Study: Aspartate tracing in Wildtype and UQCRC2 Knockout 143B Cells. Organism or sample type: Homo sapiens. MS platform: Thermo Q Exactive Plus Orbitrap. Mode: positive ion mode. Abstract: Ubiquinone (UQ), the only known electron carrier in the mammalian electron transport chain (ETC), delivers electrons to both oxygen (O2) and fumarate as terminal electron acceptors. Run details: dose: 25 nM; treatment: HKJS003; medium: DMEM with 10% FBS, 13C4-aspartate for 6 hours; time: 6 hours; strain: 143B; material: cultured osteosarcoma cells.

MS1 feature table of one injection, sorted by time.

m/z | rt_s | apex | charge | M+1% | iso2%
90.018 | 80 | 3.7e4 | - | - | -
352.182 | 82 | 1.9e5 | - | - | -
385.273 | 83 | 2.6e5 | - | - | -
339.289 | 83 | 1.9e5 | - | - | -
74.099 | 83 | 1.4e5 | - | - | -
885.547 | 83 | 1.3e5 | 1 | 75 | -
599.503 | 83 | 1.3e5 | - | - | -
838.558 | 85 | 2.6e5 | 1 | 44 | -
902.573 | 85 | 2.5e5 | 1 | 51 | -
520.354 | 85 | 2.4e5 | - | - | -
887.562 | 85 | 1.9e5 | 1 | 64 | -
840.573 | 85 | 1.9e5 | 1 | 53 | -
836.543 | 85 | 1.7e5 | 1 | 57 | -
762.528 | 85 | 1.6e5 | 1 | 56 | 77
369.351 | 85 | 1.5e5 | 1 | 37 | -
788.545 | 85 | 1.4e5 | - | - | -
313.273 | 85 | 1.3e5 | - | - | -
603.534 | 85 | 1.2e5 | - | - | -
536.503 | 85 | 1.2e5 | - | - | -
812.546 | 85 | 9.2e4 | - | - | -
130.164 | 85 | 7.4e4 | - | - | -
387.289 | 85 | 7.2e4 | - | - | -
350.206 | 86 | 2.7e5 | - | - | -
680.480 | 86 | 2.0e5 | 1 | 47 | -
81.394 | 86 | 1.7e5 | - | - | -
880.583 | 86 | 1.7e5 | 1 | 63 | -
434.779 | 86 | 1.6e5 | - | - | -
84.285 | 86 | 1.6e5 | - | - | -
290.189 | 86 | 1.3e5 | - | - | -
742.536 | 86 | 1.2e5 | - | - | -
878.570 | 86 | 1.2e5 | 1 | 47 | -
814.560 | 86 | 9.4e4 | - | - | -
88.077 | 86 | 8.4e4 | - | - | -
208.169 | 86 | 8.1e4 | - | - | -
828.553 | 86 | 8.0e4 | - | - | -
790.535 | 86 | 7.9e4 | - | - | -
487.297 | 86 | 7.5e4 | - | - | -
620.436 | 86 | 7.4e4 | - | - | -
754.536 | 88 | 2.7e5 | 1 | 46 | -
678.506 | 88 | 2.3e5 | 1 | 38 | -
87.399 | 88 | 2.3e5 | - | - | -
740.521 | 88 | 2.2e5 | 1 | 47 | -
338.341 | 88 | 1.9e5 | - | - | -
504.323 | 88 | 1.8e5 | - | - | -
790.567 | 88 | 1.8e5 | - | - | -
778.536 | 88 | 1.7e5 | 1 | 45 | -
882.597 | 88 | 1.4e5 | - | - | -
209.153 | 88 | 1.3e5 | - | - | -
884.613 | 88 | 9.8e4 | - | - | -
818.568 | 88 | 8.4e4 | - | - | -
774.541 | 88 | 8.4e4 | - | - | -
198.185 | 88 | 7.8e4 | - | - | -
816.586 | 88 | 6.9e4 | - | - | -
576.410 | 88 | 6.3e4 | - | - | -
89.842 | 89 | 2.2e5 | - | - | -
778.573 | 89 | 2.0e5 | 1 | 56 | -
86.951 | 89 | 2.0e5 | - | - | -
776.555 | 89 | 1.4e5 | - | - | -
89.618 | 89 | 1.3e5 | - | - | -
764.557 | 89 | 1.2e5 | - | - | -
322.193 | 89 | 1.1e5 | - | - | -
716.522 | 89 | 1.1e5 | - | - | -
89.954 | 89 | 1.0e5 | - | - | -
92.509 | 89 | 9.2e4 | - | - | -
886.628 | 89 | 7.0e4 | - | - | -
92.733 | 89 | 6.6e4 | - | - | -
89.730 | 89 | 6.5e4 | - | - | -
821.623 | 90 | 2.4e5 | - | - | -
860.614 | 90 | 2.3e5 | 1 | 57 | -
84.508 | 90 | 1.9e5 | - | - | -
87.176 | 90 | 1.6e5 | - | - | -
87.511 | 90 | 1.6e5 | - | - | -
399.250 | 90 | 1.5e5 | - | - | -
728.522 | 90 | 1.3e5 | - | - | -
87.063 | 90 | 9.3e4 | - | - | -
87.287 | 90 | 7.8e4 | - | - | -
90.178 | 90 | 6.5e4 | - | - | -
729.589 | 90 | 6.3e4 | - | - | -
107.086 | 90 | 5.9e4 | - | - | -
716.557 | 92 | 2.6e5 | 1 | 50 | -
780.588 | 92 | 2.1e5 | 1 | 42 | -
690.540 | 92 | 1.8e5 | - | - | -
798.597 | 92 | 1.8e5 | - | - | -
78.504 | 92 | 1.4e5 | - | - | -
84.396 | 92 | 1.4e5 | - | - | -
90.066 | 92 | 1.4e5 | - | - | -
664.527 | 92 | 1.4e5 | - | - | -
692.522 | 92 | 1.4e5 | - | - | -
81.506 | 92 | 1.3e5 | - | - | -
820.582 | 92 | 1.2e5 | - | - | -
85.398 | 92 | 9.9e4 | - | - | -
783.605 | 92 | 9.0e4 | - | - | -
536.165 | 92 | 8.9e4 | - | - | -
82.952 | 92 | 7.5e4 | - | - | -
88.289 | 92 | 6.8e4 | - | - | -
78.286 | 92 | 6.3e4 | - | - | -
862.630 | 93 | 2.5e5 | 1 | 41 | -
864.645 | 93 | 2.2e5 | 1 | 50 | -
675.542 | 93 | 1.9e5 | - | - | -
742.573 | 93 | 1.9e5 | 1 | 51 | -
822.597 | 93 | 1.5e5 | 1 | 52 | -
689.558 | 93 | 1.2e5 | - | - | -
824.614 | 93 | 1.0e5 | - | - | -
125.000 | 93 | 7.3e4 | - | - | -
585.374 | 93 | 6.7e4 | - | - | -
78.615 | 93 | 4.8e4 | - | - | -
87.511 | 95 | 1.7e5 | - | - | -
78.174 | 95 | 1.5e5 | - | - | -
343.198 | 95 | 1.1e5 | - | - | -
84.732 | 95 | 9.9e4 | - | - | -
610.183 | 95 | 9.2e4 | - | - | -
799.635 | 95 | 8.9e4 | - | - | -
190.144 | 95 | 8.1e4 | - | - | -
170.117 | 95 | 5.2e4 | - | - | -
773.623 | 96 | 2.5e5 | - | - | -
732.586 | 96 | 2.2e5 | 1 | 42 | -
377.262 | 96 | 1.9e5 | - | - | -
81.618 | 96 | 1.7e5 | - | - | -
82.956 | 96 | 1.3e5 | - | - | -
782.602 | 96 | 1.3e5 | - | - | -
799.602 | 96 | 1.1e5 | - | - | -
825.653 | 96 | 1.1e5 | - | - | -
81.730 | 96 | 6.5e4 | - | - | -
684.202 | 96 | 6.3e4 | - | - | -
485.358 | 96 | 6.1e4 | - | - | -
890.660 | 96 | 5.6e4 | - | - | -
450.351 | 98 | 6.7e4 | - | - | -
474.232 | 98 | 6.7e4 | - | - | -
83.067 | 98 | 5.9e4 | - | - | -
717.589 | 98 | 5.3e4 | - | - | -
287.148 | 99 | 9.8e4 | - | - | -
730.572 | 99 | 8.4e4 | - | - | -
760.639 | 99 | 7.8e4 | - | - | -
505.411 | 99 | 7.6e4 | - | - | -
131.070 | 99 | 5.3e4 | - | - | -
84.507 | 101 | 2.3e5 | - | - | -
243.684 | 101 | 1.9e5 | - | - | -
737.578 | 101 | 1.2e5 | - | - | -
731.605 | 101 | 1.2e5 | - | - | -
348.201 | 101 | 1.0e5 | - | - | -
840.641 | 101 | 1.0e5 | - | - | -
866.659 | 101 | 9.4e4 | - | - | -
291.252 | 101 | 8.3e4 | - | - | -
758.602 | 101 | 8.0e4 | - | - | -
811.665 | 102 | 2.6e5 | - | - | -
798.631 | 102 | 2.0e5 | - | - | -
800.614 | 102 | 1.8e5 | 1 | 64 | -
159.065 | 102 | 1.3e5 | - | - | -
749.585 | 102 | 1.0e5 | - | - | -
139.075 | 102 | 8.6e4 | - | - | -
87.623 | 102 | 7.5e4 | - | - | -
850.665 | 102 | 6.2e4 | - | - | -
774.634 | 103 | 2.5e5 | - | - | -
524.371 | 103 | 2.0e5 | 1 | 38 | -
824.650 | 103 | 1.9e5 | - | - | -
231.149 | 103 | 9.6e4 | - | - | -
308.279 | 103 | 5.7e4 | - | - | -
256.169 | 105 | 8.7e4 | - | - | -
288.253 | 105 | 6.8e4 | - | - | -
161.132 | 105 | 6.7e4 | - | - | -
522.355 | 106 | 1.3e5 | - | - | -
812.670 | 106 | 1.2e5 | - | - | -
273.253 | 106 | 1.1e5 | - | - | -
211.169 | 106 | 1.1e5 | - | - | -
785.649 | 106 | 1.0e5 | - | - | -
367.132 | 106 | 1.0e5 | - | - | -
290.142 | 106 | 7.2e4 | - | - | -
734.600 | 106 | 6.9e4 | - | - | -
376.232 | 106 | 5.2e4 | - | - | -
799.668 | 106 | 5.0e4 | - | - | -
193.159 | 108 | 1.5e5 | - | - | -
749.620 | 108 | 1.4e5 | - | - | -
271.177 | 108 | 7.8e4 | - | - | -
109.065 | 108 | 7.0e4 | - | - | -
114.063 | 108 | 6.1e4 | - | - | -
202.107 | 108 | 4.9e4 | - | - | -
255.159 | 109 | 2.5e5 | - | - | -
103.956 | 109 | 1.4e5 | - | - | -
775.638 | 109 | 1.3e5 | - | - | -
175.148 | 109 | 1.2e5 | - | - | -
137.096 | 109 | 1.0e5 | - | - | -
228.136 | 109 | 6.6e4 | - | - | -
422.274 | 109 | 5.8e4 | - | - | -
200.164 | 109 | 5.8e4 | - | - | -
122.096 | 109 | 4.6e4 | - | - | -
282.279 | 111 | 1.1e5 | - | - | -
121.101 | 111 | 1.1e5 | - | - | -
195.138 | 111 | 9.6e4 | - | - | -
219.122 | 111 | 9.1e4 | - | - | -
99.044 | 111 | 8.0e4 | - | - | -
115.075 | 111 | 8.0e4 | - | - | -
181.122 | 111 | 7.3e4 | - | - | -
452.249 | 111 | 6.7e4 | - | - | -
135.117 | 111 | 6.5e4 | - | - | -
249.185 | 111 | 4.5e4 | - | - | -
272.131 | 112 | 2.0e5 | - | - | -
426.269 | 112 | 1.8e5 | - | - | -
520.332 | 112 | 1.5e5 | - | - | -
111.081 | 112 | 1.1e5 | - | - | -
254.211 | 112 | 1.0e5 | - | - | -
787.663 | 112 | 9.4e4 | - | - | -
123.117 | 112 | 9.3e4 | - | - | -
366.248 | 112 | 7.9e4 | - | - | -
225.196 | 112 | 7.3e4 | - | - | -
380.227 | 112 | 7.2e4 | - | - | -
290.268 | 112 | 6.4e4 | - | - | -
302.196 | 112 | 5.6e4 | - | - | -
151.112 | 112 | 5.4e4 | - | - | -
179.143 | 112 | 4.9e4 | - | - | -
227.127 | 112 | 4.4e4 | - | - | -
476.306 | 114 | 2.7e5 | - | - | -
97.065 | 114 | 1.9e5 | - | - | -
368.227 | 114 | 1.1e5 | - | - | -
408.222 | 114 | 1.0e5 | - | - | -
564.358 | 114 | 9.7e4 | - | - | -
139.112 | 114 | 7.9e4 | - | - | -
173.081 | 114 | 7.4e4 | - | - | -
165.091 | 114 | 5.5e4 | - | - | -
147.117 | 114 | 5.1e4 | - | - | -
177.127 | 114 | 5.1e4 | - | - | -
210.185 | 114 | 5.0e4 | - | - | -
434.210 | 115 | 1.3e5 | - | - | -
364.233 | 115 | 1.1e5 | - | - | -
422.173 | 115 | 9.3e4 | - | - | -
230.247 | 115 | 9.1e4 | - | - | -
306.191 | 115 | 8.8e4 | - | - | -
410.274 | 115 | 8.3e4 | - | - | -
357.087 | 115 | 7.8e4 | - | - | -
131.070 | 115 | 6.8e4 | - | - | -
251.185 | 115 | 4.2e4 | - | - | -
95.086 | 117 | 1.8e5 | - | - | -
273.090 | 117 | 1.4e5 | - | - | -
272.258 | 117 | 9.2e4 | - | - | -
207.095 | 117 | 8.5e4 | - | - | -
217.107 | 117 | 8.2e4 | - | - | -
183.101 | 117 | 7.3e4 | - | - | -
149.096 | 117 | 6.9e4 | - | - | -
438.269 | 117 | 6.0e4 | - | - | -
216.195 | 118 | 2.1e5 | - | - | -
214.180 | 118 | 1.6e5 | - | - | -
109.101 | 118 | 1.5e5 | - | - | -
107.086 | 118 | 8.4e4 | - | - | -
286.164 | 118 | 8.3e4 | - | - | -
125.096 | 118 | 6.2e4 | - | - | -
121.065 | 118 | 5.4e4 | - | - | -
180.102 | 119 | 2.7e5 | - | - | -
101.108 | 119 | 2.7e5 | - | - | -
143.118 | 119 | 2.6e5 | - | - | -
343.295 | 119 | 2.3e5 | 1 | 24 | -
129.139 | 119 | 2.2e5 | - | - | -
120.081 | 119 | 2.1e5 | - | - | -
170.165 | 119 | 2.0e5 | - | - | -
137.107 | 119 | 2.0e5 | - | - | -
352.182 | 119 | 1.9e5 | - | - | -
141.138 | 119 | 1.9e5 | - | - | -
203.121 | 119 | 1.6e5 | - | - | -
153.138 | 119 | 1.6e5 | - | - | -
146.117 | 119 | 1.3e5 | - | - | -
127.123 | 119 | 1.3e5 | - | - | -
245.164 | 119 | 1.3e5 | - | - | -
256.169 | 119 | 1.2e5 | - | - | -
105.111 | 119 | 1.2e5 | - | - | -
274.273 | 119 | 1.0e5 | - | - | -
200.143 | 119 | 1.0e5 | - | - | -
198.106 | 119 | 1.0e5 | - | - | -
191.085 | 119 | 9.7e4 | - | - | -
435.166 | 119 | 9.5e4 | - | - | -
161.107 | 119 | 8.6e4 | - | - | -
140.126 | 119 | 8.4e4 | - | - | -
209.107 | 119 | 7.9e4 | - | - | -
371.227 | 119 | 7.3e4 | - | - | -
150.091 | 119 | 6.1e4 | - | - | -
141.102 | 119 | 5.1e4 | - | - | -
440.357 | 119 | 4.6e4 | - | - | -
180.174 | 121 | 2.2e5 | - | - | -
208.169 | 121 | 1.6e5 | - | - | -
300.289 | 121 | 1.2e5 | - | - | -
240.232 | 121 | 9.5e4 | - | - | -
472.228 | 121 | 5.7e4 | - | - | -
163.148 | 122 | 1.2e5 | - | - | -
246.242 | 122 | 1.0e5 | - | - | -
181.158 | 122 | 9.0e4 | - | - | -
212.105 | 122 | 7.2e4 | - | - | -
262.237 | 122 | 6.8e4 | - | - | -
171.142 | 122 | 6.5e4 | - | - | -
268.175 | 122 | 5.5e4 | - | - | -
327.201 | 124 | 2.0e5 | - | - | -
221.169 | 124 | 1.3e5 | - | - | -
816.699 | 124 | 6.0e4 | - | - | -
156.138 | 125 | 1.7e5 | - | - | -
164.074 | 125 | 1.5e5 | - | - | -
324.216 | 125 | 6.4e4 | - | - | -
358.233 | 125 | 6.2e4 | - | - | -
181.059 | 125 | 5.9e4 | - | - | -
536.269 | 125 | 5.7e4 | - | - | -
202.086 | 127 | 1.9e5 | - | - | -
212.164 | 127 | 1.6e5 | - | - | -
219.112 | 127 | 1.4e5 | - | - | -
274.164 | 127 | 6.8e4 | - | - | -
436.341 | 127 | 4.8e4 | - | - | -
701.557 | 127 | 4.6e4 | - | - | -
230.174 | 128 | 1.0e5 | - | - | -
194.154 | 128 | 9.3e4 | - | - | -
271.226 | 128 | 3.7e4 | - | - | -
460.217 | 130 | 1.5e5 | - | - | -
163.123 | 130 | 7.6e4 | - | - | -
184.169 | 130 | 7.5e4 | - | - | -
287.113 | 130 | 7.2e4 | - | - | -
150.128 | 130 | 7.1e4 | - | - | -
195.088 | 130 | 6.5e4 | - | - | -
227.154 | 130 | 5.9e4 | - | - | -
108.081 | 130 | 4.8e4 | - | - | -
308.279 | 130 | 4.1e4 | - | - | -
285.180 | 130 | 3.6e4 | - | - | -
133.086 | 131 | 2.2e5 | - | - | -
186.112 | 131 | 2.2e5 | - | - | -
420.258 | 131 | 2.1e5 | - | - | -
196.097 | 131 | 1.7e5 | - | - | -
202.107 | 131 | 1.6e5 | - | - | -
256.175 | 131 | 1.5e5 | - | - | -
275.142 | 131 | 1.5e5 | - | - | -
198.149 | 131 | 1.3e5 | - | - | -
140.107 | 131 | 1.0e5 | - | - | -
340.259 | 131 | 8.3e4 | - | - | -
177.112 | 131 | 8.2e4 | - | - | -
362.253 | 131 | 7.6e4 | - | - | -
136.076 | 131 | 7.2e4 | - | - | -
137.060 | 131 | 6.5e4 | - | - | -
265.129 | 131 | 6.5e4 | - | - | -
167.107 | 131 | 6.3e4 | - | - | -
218.211 | 131 | 6.3e4 | - | - | -
257.149 | 131 | 5.6e4 | - | - | -
135.117 | 131 | 4.5e4 | - | - | -
234.185 | 131 | 4.0e4 | - | - | -
216.123 | 131 | 3.8e4 | - | - | -
272.185 | 133 | 1.4e5 | - | - | -
392.227 | 133 | 1.2e5 | - | - | -
237.196 | 133 | 7.7e4 | - | - | -
182.117 | 133 | 4.9e4 | - | - | -
184.133 | 133 | 4.5e4 | - | - | -
148.075 | 133 | 4.4e4 | - | - | -
210.112 | 133 | 4.1e4 | - | - | -
267.144 | 134 | 1.4e5 | - | - | -
174.149 | 134 | 1.2e5 | - | - | -
228.123 | 134 | 1.1e5 | - | - | -
212.105 | 134 | 8.5e4 | - | - | -
215.094 | 134 | 6.4e4 | - | - | -
231.170 | 134 | 6.0e4 | - | - | -
308.091 | 134 | 4.4e4 | - | - | -
90.055 | 134 | 4.4e4 | - | - | -
109.065 | 135 | 4.1e4 | - | - | -
82.066 | 135 | 3.7e4 | - | - | -
139.086 | 135 | 3.2e4 | - | - | -
242.175 | 137 | 4.0e4 | - | - | -
157.988 | 137 | 3.8e4 | - | - | -
117.960 | 137 | 3.8e4 | - | - | -
115.054 | 137 | 3.6e4 | - | - | -
227.175 | 138 | 7.5e4 | - | - | -
222.116 | 138 | 4.5e4 | - | - | -
117.139 | 138 | 4.1e4 | - | - | -
157.097 | 138 | 3.6e4 | - | - | -
140.126 | 138 | 3.5e4 | - | - | -
382.041 | 140 | 2.0e5 | - | - | -
435.166 | 140 | 1.6e5 | - | - | -
105.954 | 140 | 1.6e5 | - | - | -
191.085 | 140 | 1.1e5 | - | - | -
198.127 | 140 | 9.8e4 | - | - | -
183.095 | 140 | 9.6e4 | - | - | -
212.086 | 140 | 8.9e4 | - | - | -
209.066 | 140 | 5.4e4 | - | - | -
109.076 | 140 | 5.4e4 | - | - | -
225.138 | 140 | 5.3e4 | - | - | -
147.091 | 140 | 4.1e4 | - | - | -
82.014 | 140 | 3.8e4 | - | - | -
160.097 | 140 | 3.7e4 | - | - | -
156.981 | 140 | 3.5e4 | - | - | -
232.190 | 141 | 2.7e5 | - | - | -
186.058 | 143 | 4.7e4 | - | - | -
207.017 | 143 | 4.5e4 | - | - | -
212.081 | 143 | 4.0e4 | - | - | -
206.190 | 143 | 3.5e4 | - | - | -
104.037 | 143 | 3.2e4 | - | - | -
211.169 | 143 | 2.9e4 | - | - | -
137.071 | 144 | 4.5e4 | - | - | -
204.138 | 144 | 4.2e4 | - | - | -
186.149 | 144 | 3.4e4 | - | - | -
176.093 | 144 | 3.4e4 | - | - | -
160.075 | 146 | 1.2e5 | - | - | -
172.096 | 146 | 9.2e4 | - | - | -
280.175 | 146 | 7.9e4 | - | - | -
198.149 | 146 | 3.9e4 | - | - | -
173.155 | 146 | 3.4e4 | - | - | -
162.058 | 147 | 9.7e4 | - | - | -
148.097 | 147 | 4.4e4 | - | - | -
804.487 | 147 | 4.0e4 | - | - | -
141.983 | 147 | 3.8e4 | - | - | -
129.070 | 147 | 3.1e4 | - | - | -
138.091 | 149 | 1.6e5 | - | - | -
242.284 | 149 | 8.4e4 | - | - | -
131.070 | 149 | 4.0e4 | - | - | -
